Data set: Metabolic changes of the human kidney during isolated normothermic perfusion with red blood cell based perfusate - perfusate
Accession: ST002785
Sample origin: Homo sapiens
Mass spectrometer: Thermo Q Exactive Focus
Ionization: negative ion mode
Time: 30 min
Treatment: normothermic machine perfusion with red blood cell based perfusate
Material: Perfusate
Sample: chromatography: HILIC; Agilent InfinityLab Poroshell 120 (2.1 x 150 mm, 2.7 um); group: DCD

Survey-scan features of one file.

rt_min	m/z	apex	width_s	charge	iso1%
3.90	325.055	4.1e4	23	-	-
3.90	265.821	3.5e4	14	-	-
3.90	262.819	3.1e4	23	-	-
3.91	258.821	9.2e4	22	-	-
3.91	257.820	9.0e4	23	-	-
3.91	259.820	8.5e4	22	-	-
3.91	255.822	7.8e4	23	-	-
3.91	263.817	6.1e4	24	-	-
3.91	260.820	5.4e4	16	-	-
3.91	204.132	4.2e4	52	-	-
3.91	112.019	4.0e4	15	-	-
3.92	263.823	4.0e4	18	-	-
3.93	157.036	5.0e4	25	-	-
3.95	134.936	4.3e4	7	-	-
3.96	260.821	4.7e4	8	-	-
3.96	119.985	4.0e4	48	-	-
3.97	113.048	1.6e5	30	-	-
3.99	126.031	5.4e4	33	-	-
4.00	161.001	4.5e4	26	-	-
4.01	121.944	1.6e5	61	-	-
4.01	181.072	6.3e4	41	-	-
4.01	265.942	3.3e4	13	-	-
4.01	211.977	1.1e5	32	-	-
4.02	232.801	3.0e4	6	-	-
4.03	112.083	4.4e4	7	-	-
4.03	134.937	4.0e4	7	-	-
4.04	153.868	6.8e4	45	-	-
4.04	155.865	4.5e4	40	-	-
4.04	167.837	4.1e4	24	-	-
4.04	114.056	5.0e4	32	-	-
4.05	112.020	4.2e4	16	-	-
4.05	110.036	4.1e4	27	-	-
4.05	134.853	4.0e4	20	-	-
4.06	172.073	1.0e5	30	-	-
4.07	193.854	5.1e4	95	-	-
4.09	112.083	3.3e4	7	-	-
4.09	134.938	3.0e4	7	-	-
4.12	105.019	3.7e4	3	-	-
4.13	174.887	4.9e4	47	-	-
4.14	177.905	6.6e4	47	-	-
4.14	126.028	7.1e4	30	-	-
4.14	85.029	3.9e4	90	-	-
4.15	179.902	5.2e4	46	-	-
4.16	214.022	5.0e4	53	-	-
4.18	105.019	3.8e4	4	-	-
4.19	216.024	4.1e4	43	-	-
4.19	199.038	1.8e5	64	-	-
4.21	201.035	6.3e4	30	-	-
4.21	204.924	3.2e4	77	-	-
4.24	407.033	5.3e4	62	-	-
4.25	105.019	3.9e4	3	-	-
4.27	332.915	5.0e4	25	-	-
4.28	214.027	9.9e4	51	-	-
4.29	191.858	9.4e4	209	-	-
4.31	179.054	1.2e5	43	-	-
4.31	105.019	4.4e4	47	-	-
4.31	134.061	3.2e4	38	-	-
4.32	189.861	1.3e5	215	-	-
4.32	330.918	1.1e5	33	1	27
4.32	119.061	8.1e4	299	-	-
4.36	241.046	5.0e4	21	-	-
4.36	148.970	3.1e4	84	-	-
4.39	488.124	5.1e4	33	-	-
4.39	196.903	4.1e4	65	-	-
4.39	329.922	3.3e4	26	-	-
4.43	316.889	4.9e4	64	1	25
4.45	304.078	3.5e4	77	-	-
4.47	243.062	7.1e4	53	-	-
4.49	304.053	4.1e4	35	-	-
4.49	195.906	1.5e5	200	1	8
4.49	127.001	1.3e5	30	-	-
4.49	305.047	1.2e5	38	-	-
4.51	85.999	1.1e5	291	-	-
4.56	146.028	2.4e5	40	-	-
4.58	192.911	5.3e4	95	-	-
4.58	175.098	4.2e4	132	-	-
4.61	127.001	1.4e5	9	-	-
4.61	140.986	6.1e4	70	-	-
4.64	176.983	3.3e4	50	-	-
4.64	99.006	4.4e4	59	-	-
4.66	214.047	4.4e4	65	1	25
4.66	254.015	3.1e4	55	-	-
4.72	223.082	1.7e5	43	-	-
4.72	163.061	3.4e4	35	-	-
4.72	89.047	3.3e4	2	-	-
4.73	123.056	2.2e5	341	-	-
4.73	96.986	8.7e4	149	-	-
4.74	226.057	4.3e4	43	-	-
4.75	127.001	1.3e5	31	-	-
4.75	223.020	3.4e4	61	-	-
4.88	101.024	2.6e5	44	-	-
4.88	268.077	2.5e5	45	-	-
4.88	325.032	5.7e4	43	-	-
4.90	201.906	4.7e4	91	-	-
4.92	89.002	5.1e4	4	-	-
4.96	330.069	1.8e5	46	-	-
4.98	89.001	6.7e4	6	-	-
4.99	137.024	3.9e4	29	-	-
4.99	172.958	5.1e4	56	-	-
5.00	332.084	4.8e4	59	-	-
5.01	181.050	4.4e4	37	-	-
5.04	81.046	6.2e4	244	-	-
5.05	379.087	3.4e4	17	-	-
5.06	147.066	1.2e5	68	-	-
5.08	105.019	3.7e4	3	-	-
5.08	115.040	1.4e5	52	-	-
5.08	357.104	6.6e4	24	-	-
5.09	221.104	2.0e5	302	-	-
5.09	235.120	6.3e4	228	-	-
5.10	118.927	3.5e4	11	-	-
5.18	89.046	1.4e5	2	-	-
5.18	143.035	6.5e4	108	-	-
5.19	89.002	1.5e5	3	-	-
5.21	248.080	3.5e4	5	-	-
5.25	333.131	3.7e4	99	-	-
5.25	89.001	1.9e5	2	-	-
5.25	150.075	4.6e4	233	-	-
5.25	140.009	3.2e4	74	-	-
5.26	89.007	3.7e4	3	-	-
5.26	105.019	3.7e4	4	-	-
5.26	189.040	3.1e4	57	-	-
5.27	89.002	2.1e5	3	-	-
5.27	92.034	4.7e4	6	-	-
5.28	89.042	3.9e4	8	-	-
5.28	207.139	3.0e4	41	-	-
5.29	118.927	3.5e4	6	-	-
5.30	105.019	3.4e4	3	-	-
5.31	378.106	3.7e4	26	-	-
5.32	239.103	5.5e4	37	-	-
5.33	89.002	2.5e5	3	-	-
5.33	161.072	4.7e4	241	-	-
5.33	150.112	3.2e4	16	-	-
5.34	163.008	5.0e4	113	-	-
5.34	156.056	3.2e4	81	-	-
5.34	89.046	2.3e5	3	-	-
5.34	159.066	3.3e4	9	-	-
5.34	89.042	3.2e4	1	-	-
5.35	89.001	2.4e5	1	-	-
5.36	313.051	8.3e4	44	-	-
5.37	89.047	2.5e5	2	-	-
5.38	92.034	4.4e4	2	-	-
5.38	125.001	1.1e5	53	-	-
5.38	220.873	4.3e4	131	-	-
5.41	89.001	2.8e5	4	-	-
5.41	151.042	3.9e4	33	-	-
5.41	118.927	3.5e4	6	-	-
5.41	216.853	1.3e5	117	-	-
5.41	162.957	3.4e4	44	-	-
5.42	183.934	6.5e4	151	-	-
5.42	228.205	3.7e4	239	-	-
5.42	191.107	4.4e4	117	-	-
5.42	126.998	4.3e4	33	-	-
5.42	392.959	3.8e4	14	-	-
5.42	189.949	3.7e4	8	-	-
5.42	204.965	3.4e4	10	-	-
5.43	167.837	1.3e5	104	-	-
5.43	115.921	1.2e5	53	-	-
5.43	215.138	5.5e4	232	-	-
5.44	149.108	2.5e5	257	-	-
5.44	202.041	1.1e5	42	-	-
5.44	105.019	4.5e4	29	-	-
5.44	255.993	3.4e4	25	-	-
5.44	488.123	3.3e4	11	-	-
5.44	169.834	1.5e5	137	-	-
5.44	174.040	6.1e4	53	-	-
5.44	114.024	5.4e4	39	-	-
5.44	187.001	5.3e4	19	-	-
5.44	193.099	3.2e4	19	-	-
5.45	115.021	2.7e5	55	-	-
5.45	189.046	2.5e5	43	-	-
5.45	188.949	2.1e5	44	-	-
5.45	159.075	8.7e4	268	-	-
5.45	172.030	6.0e4	58	-	-
5.45	925.705	4.6e4	34	-	-
5.46	199.998	3.2e4	22	-	-
5.47	148.980	1.6e5	63	-	-
5.48	89.001	2.8e5	3	-	-
5.48	151.061	1.0e5	65	-	-
5.48	171.831	7.9e4	114	-	-
5.48	89.006	6.5e4	4	-	-
5.48	181.060	4.1e4	32	-	-
5.48	156.012	3.7e4	162	-	-
5.48	221.012	1.4e5	35	-	-
5.48	217.012	1.2e5	42	-	-
5.48	289.985	4.4e4	10	-	-
5.48	373.963	3.4e4	38	-	-
5.48	346.944	3.4e4	28	-	-
5.49	89.042	4.3e4	7	-	-
5.49	132.035	3.5e4	75	-	-
5.50	214.946	9.1e4	38	-	-
5.50	243.968	8.4e4	42	-	-
5.50	253.119	6.4e4	47	-	-
5.50	89.002	2.8e5	9	-	-
5.50	251.115	7.3e4	44	-	-
5.50	188.049	7.2e4	5	-	-
5.50	224.104	3.7e4	45	-	-
5.52	212.008	3.3e4	24	-	-
5.53	89.047	3.0e5	2	-	-
5.53	135.027	1.4e5	50	-	-
5.53	147.056	4.3e4	64	-	-
5.53	89.001	1.8e5	2	-	-
5.53	192.998	4.5e4	22	-	-
5.53	91.031	4.1e4	43	-	-
5.54	377.113	6.3e4	49	-	-
5.54	183.097	6.0e4	225	-	-
5.55	161.913	2.9e5	126	-	-
5.55	89.047	2.9e5	2	-	-
5.55	270.975	6.6e4	36	-	-
5.55	205.052	4.2e4	25	-	-
5.55	217.854	3.6e4	54	-	-
5.55	215.074	3.1e4	38	-	-
5.55	288.986	2.7e5	46	-	-
5.55	174.002	2.5e5	72	-	-
5.55	118.927	3.5e4	6	-	-
5.56	180.059	2.1e5	42	-	-
5.57	213.004	1.1e5	57	-	-
5.57	194.993	3.3e4	34	-	-
5.57	186.972	4.6e4	20	-	-
5.57	92.034	3.9e4	4	-	-
5.58	133.031	1.2e5	98	-	-
5.58	89.042	7.0e4	3	-	-
5.58	186.923	4.2e4	40	-	-
5.59	144.066	5.9e4	42	-	-
5.59	89.046	2.9e5	3	-	-
5.59	349.074	1.9e5	212	-	-
5.59	134.030	4.3e4	33	-	-
5.60	287.989	7.8e4	35	-	-
5.61	258.996	5.4e4	27	-	-
5.62	89.043	5.1e4	4	-	-
5.63	92.034	3.5e4	3	-	-
5.63	89.047	2.8e5	5	-	-
5.63	213.186	3.5e4	12	-	-
5.64	249.078	4.1e4	18	-	-
5.64	211.008	3.5e4	47	-	-
5.65	89.002	2.8e5	7	-	-
5.65	89.048	1.7e5	1	-	-
5.65	152.035	7.3e4	10	-	-
5.65	162.913	4.1e4	64	-	-
5.66	276.135	4.5e4	34	-	-
5.66	84.009	2.6e5	158	-	-
5.67	92.034	4.0e4	4	-	-
5.67	89.001	1.7e5	3	-	-
5.67	118.005	4.8e4	366	-	-
5.69	245.093	3.4e4	23	-	-
5.69	145.077	1.2e5	280	-	-
5.69	89.004	9.4e4	1	-	-
5.70	148.096	1.1e5	271	-	-
5.70	228.942	3.1e4	41	-	-
5.70	89.046	1.9e5	6	-	-
5.70	114.024	3.9e4	3	-	-
5.70	248.080	3.2e4	21	-	-
5.71	89.047	2.0e5	2	-	-
5.71	179.034	3.7e4	17	-	-
5.73	92.034	4.8e4	3	-	-
5.74	89.047	1.5e5	3	-	-
5.75	89.002	2.5e5	2	-	-
5.76	161.108	1.2e5	277	-	-
5.77	210.088	1.4e5	276	-	-
5.77	89.001	2.1e5	1	-	-
5.77	172.088	1.2e5	382	-	-
5.77	180.078	6.3e4	226	-	-
5.77	194.093	6.2e4	234	-	-
5.79	241.030	4.2e4	41	-	-
5.79	187.111	3.1e4	7	-	-
5.80	89.047	2.1e5	2	-	-
5.81	89.002	2.2e5	3	-	-
5.82	118.927	3.2e4	14	-	-
5.83	89.042	3.5e4	6	-	-
5.83	186.975	3.2e4	17	-	-
5.84	89.047	2.1e5	2	-	-
5.84	89.006	4.6e4	3	-	-
5.85	157.011	1.0e5	112	-	-
5.85	137.072	4.9e4	255	-	-
5.86	92.034	4.3e4	10	-	-
5.87	152.035	6.4e4	140	-	-
5.88	89.002	2.0e5	8	-	-
5.88	145.050	6.0e4	92	-	-
5.89	89.047	1.5e5	3	-	-
5.89	105.019	3.4e4	3	-	-
5.91	89.002	1.2e5	2	-	-
5.91	89.047	1.9e5	7	-	-
5.91	129.017	1.0e5	114	-	-
5.92	89.001	1.4e5	1	-	-
5.94	105.019	3.9e4	3	-	-
5.94	89.041	3.5e4	4	-	-
5.95	89.007	3.5e4	5	-	-
5.96	89.047	1.7e5	5	-	-
5.96	89.001	1.0e5	4	-	-
5.99	216.880	2.0e5	155	-	-
5.99	218.876	1.2e5	149	-	-
5.99	158.956	9.2e4	266	-	-
5.99	160.954	8.8e4	278	-	-
5.99	131.061	5.0e4	126	-	-
5.99	142.051	3.8e4	47	-	-
6.04	92.034	4.1e4	5	-	-
6.11	89.007	3.1e4	10	-	-
6.12	89.048	9.7e4	2	-	-
6.16	89.047	1.2e5	2	-	-
6.16	132.012	7.2e4	47	-	-
6.16	105.019	4.4e4	14	-	-
6.17	89.047	1.3e5	13	-	-
6.19	89.001	1.1e5	4	-	-
6.19	92.034	4.4e4	10	-	-
6.20	157.872	3.3e4	61	-	-
6.22	134.080	3.9e4	234	-	-
6.24	89.002	1.1e5	2	-	-
6.24	164.091	5.1e4	246	-	-
6.26	92.034	4.8e4	2	-	-
6.27	105.019	4.4e4	4	-	-
6.28	89.001	1.1e5	7	-	-
6.36	263.103	2.8e5	44	-	-
6.36	92.034	5.2e4	14	-	-
6.36	89.002	1.0e5	6	-	-
6.37	89.047	1.0e5	4	-	-
6.38	326.099	7.8e4	36	-	-
6.38	264.107	4.3e4	35	-	-
6.42	193.071	4.3e4	31	-	-
6.44	89.002	9.5e4	5	-	-
6.45	319.152	4.4e4	113	-	-
6.48	89.047	7.8e4	3	-	-
6.49	127.001	1.5e5	8	-	-
6.49	89.002	7.5e4	3	-	-
6.50	301.238	3.1e4	86	-	-
6.50	89.046	8.7e4	4	-	-
6.51	215.053	3.0e4	13	-	-
6.52	155.874	5.5e4	132	-	-
6.52	192.078	4.5e4	260	-	-
6.52	125.900	3.3e4	7	-	-
6.52	89.002	8.3e4	2	-	-
6.54	201.057	3.0e5	46	-	-
6.55	247.892	3.6e4	66	-	-
6.57	104.043	1.1e5	40	-	-
6.58	89.047	6.7e4	3	-	-
6.61	171.947	4.0e4	69	-	-
6.62	89.002	7.9e4	9	-	-
6.62	176.983	3.7e4	67	-	-
6.65	143.035	7.0e4	12	-	-
6.73	185.043	5.2e4	34	-	-
6.76	285.270	3.1e4	134	-	-
6.77	200.061	6.8e4	49	-	-
6.77	215.053	3.4e4	9	-	-
6.80	89.047	6.4e4	7	-	-
6.82	89.001	5.7e4	6	-	-
6.83	245.894	2.5e5	126	-	-
6.89	89.047	4.4e4	5	-	-
6.93	283.103	4.1e4	26	-	-
6.93	167.837	8.2e4	3	-	-
6.93	89.002	4.6e4	4	-	-
7.05	167.837	7.8e4	45	-	-
7.14	96.986	8.0e4	124	-	-
7.17	89.047	4.0e4	15	-	-
7.19	554.346	3.8e4	25	-	-
7.19	192.856	6.2e4	132	-	-
7.19	164.839	4.3e4	39	-	-
7.23	278.077	4.6e4	43	-	-
7.27	89.047	3.2e4	4	-	-
7.30	276.077	1.2e5	45	-	-
7.30	194.046	9.0e4	21	-	-
7.30	373.061	7.0e4	45	-	-
7.30	248.080	4.8e4	14	-	-
7.31	382.955	4.2e4	35	-	-
7.31	89.002	3.5e4	8	-	-
7.34	74.033	3.7e4	166	-	-
7.36	190.859	9.6e4	120	-	-
7.39	71.014	1.3e5	22	-	-
7.39	244.897	3.4e4	60	-	-
7.39	116.972	5.3e4	94	-	-
7.40	147.004	4.4e4	234	-	-
7.41	297.079	4.8e4	53	-	-
7.41	187.051	3.2e4	23	-	-
7.42	457.136	4.0e4	31	-	-
7.43	105.989	3.1e4	148	-	-
7.45	127.001	2.6e5	72	-	-
7.47	217.878	4.7e4	81	-	-
7.51	140.986	8.5e4	107	-	-
7.51	143.991	4.9e4	73	-	-
7.57	119.000	3.1e4	17	-	-
7.58	346.025	7.5e4	46	-	-
7.58	286.025	4.4e4	47	-	-
7.60	319.006	5.7e4	36	-	-
7.64	463.093	5.9e4	27	-	-
7.64	276.986	4.3e4	51	-	-
7.65	332.083	1.0e5	65	-	-
7.65	283.029	1.7e5	46	-	-
7.65	282.033	4.6e4	46	-	-
7.65	216.981	4.0e4	19	-	-
7.66	214.047	5.5e4	118	-	-
7.68	304.977	3.4e4	38	-	-
7.68	119.069	3.3e4	10	-	-
7.68	368.108	1.1e5	25	-	-
7.68	226.065	4.4e4	28	-	-
7.70	366.108	2.1e5	27	-	-
7.71	381.101	3.9e4	33	-	-
7.71	279.981	8.7e4	49	1	18
7.73	417.228	1.2e5	9	1	30
7.73	153.017	7.7e4	46	-	-
7.73	232.105	4.2e4	30	-	-
7.74	119.000	3.6e4	20	-	-
7.74	547.168	3.5e4	24	-	-
7.74	219.034	3.5e4	18	-	-
